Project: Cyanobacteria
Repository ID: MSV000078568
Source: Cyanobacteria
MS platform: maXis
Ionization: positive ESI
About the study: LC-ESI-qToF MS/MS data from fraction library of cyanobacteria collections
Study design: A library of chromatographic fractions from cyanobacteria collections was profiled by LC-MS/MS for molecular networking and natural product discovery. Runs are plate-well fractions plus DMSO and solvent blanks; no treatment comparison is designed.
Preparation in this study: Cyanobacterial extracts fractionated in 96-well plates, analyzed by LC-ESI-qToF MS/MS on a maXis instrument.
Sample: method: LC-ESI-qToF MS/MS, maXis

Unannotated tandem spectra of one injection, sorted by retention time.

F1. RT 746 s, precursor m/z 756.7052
[
48.9922:8
94.0633:24
158.9619:10
226.9530:14
405.2064:8
498.9062:15
556.8735:12
685.4377:38
686.4362:34
687.4312:20
688.4483:11
711.3785:61
712.3796:100
713.3954:39
713.4555:8
714.3977:9
735.4632:8
753.3964:11
753.6108:33
754.4296:10
754.4683:12
754.6262:24
]

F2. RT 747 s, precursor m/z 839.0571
[
90.9782:8
158.9628:12
167.0733:7
173.0782:67
174.0806:19
176.1422:13
177.1439:7
207.0865:9
226.9509:100
227.9566:16
265.9633:7
362.9247:38
430.9174:40
444.4565:8
498.9067:9
566.8932:37
634.8810:28
634.9239:13
685.4268:8
702.8680:27
770.8520:10
834.6952:7
]

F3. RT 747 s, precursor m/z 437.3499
[
165.0120:65
165.1296:65
184.8922:56
231.0886:81
252.8680:69
273.9227:71
277.0435:71
297.0989:73
301.9750:73
315.1596:48
348.4215:69
371.1578:100
406.7070:69
413.6622:79
434.2829:76
435.2194:56
]

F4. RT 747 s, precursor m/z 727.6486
[
226.9599:1
685.2092:1
685.4365:100
686.4393:54
687.4433:12
688.4393:3
703.4365:1
725.5911:5
]

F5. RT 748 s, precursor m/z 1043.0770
[
129.9869:12
165.0104:13
209.0438:13
226.9505:100
254.1938:11
362.9277:54
364.9302:13
384.2737:10
430.9146:14
494.9867:12
498.9017:23
499.9170:11
522.5851:26
566.8785:24
634.8802:12
704.6656:10
770.8425:20
838.8502:12
890.7806:11
906.8284:30
974.8370:15
1039.7544:10
]

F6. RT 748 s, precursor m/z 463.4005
[
90.9758:33
158.9655:43
159.9668:35
184.2057:25
212.2377:24
226.9513:100
227.9581:29
242.2902:33
243.1160:27
243.2897:31
245.1274:29
259.1122:30
377.2349:25
389.3296:27
393.2144:25
407.1928:24
419.3880:25
426.2367:24
460.2021:28
460.2534:24
461.3278:27
461.4082:28
]

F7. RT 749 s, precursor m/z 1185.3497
[
156.9819:9
158.9642:11
226.9568:43
263.1989:10
265.9534:10
323.1949:9
401.9660:13
430.9197:9
436.9341:10
438.9327:11
469.9250:13
502.9424:10
520.7496:9
522.5961:100
523.0678:9
523.6004:53
524.5973:17
574.9369:9
605.8953:16
647.7844:9
829.7591:12
1006.3066:14
]

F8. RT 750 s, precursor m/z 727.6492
[
165.0086:3
227.1871:3
227.9525:3
256.9617:5
305.1523:3
320.8668:3
325.0594:3
430.9119:6
456.8338:4
539.3533:3
547.2979:3
660.5182:4
685.4312:100
686.4329:53
687.4343:17
688.2468:3
688.2842:3
688.4448:8
702.8885:3
724.6033:5
725.3958:4
725.5866:26
]

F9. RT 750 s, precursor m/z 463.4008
[
85.9603:27
149.0200:27
158.9602:40
199.0925:32
209.0427:32
209.1085:26
214.2675:36
226.9489:100
240.2658:54
242.2767:47
268.0552:26
375.1952:31
393.2150:75
394.2076:45
403.2773:27
415.1806:32
430.9261:27
446.2892:28
450.1730:29
460.2722:38
460.3149:30
461.2731:53
]

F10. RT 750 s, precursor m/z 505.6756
[
98.0657:44
127.0315:65
130.1610:70
180.1843:57
185.8855:44
206.0959:73
242.9224:45
254.2773:45
256.2964:52
297.1557:56
300.9992:48
302.8973:50
365.9036:48
403.2534:48
413.2272:58
428.2826:45
437.2334:90
441.2594:52
441.2902:100
459.2184:53
503.2833:72
503.5467:48
]

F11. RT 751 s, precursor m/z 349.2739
[
131.9700:5
142.1584:6
145.9968:5
151.1314:5
159.0034:5
215.1841:4
225.0921:4
247.9339:4
262.9052:5
281.9691:5
339.2528:4
344.3150:5
346.3674:5
347.2181:14
347.2578:5
347.3362:5
349.2740:100
]

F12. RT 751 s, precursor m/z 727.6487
[
144.1393:8
227.0105:18
286.9935:8
313.0452:8
317.2951:8
345.2535:8
417.9893:10
420.9930:8
422.9814:8
431.0021:11
522.7364:11
593.9484:8
595.0818:8
659.5516:8
676.8090:8
685.6130:100
686.6145:50
687.6147:35
722.8922:8
725.5777:8
725.7697:41
727.6534:88
]
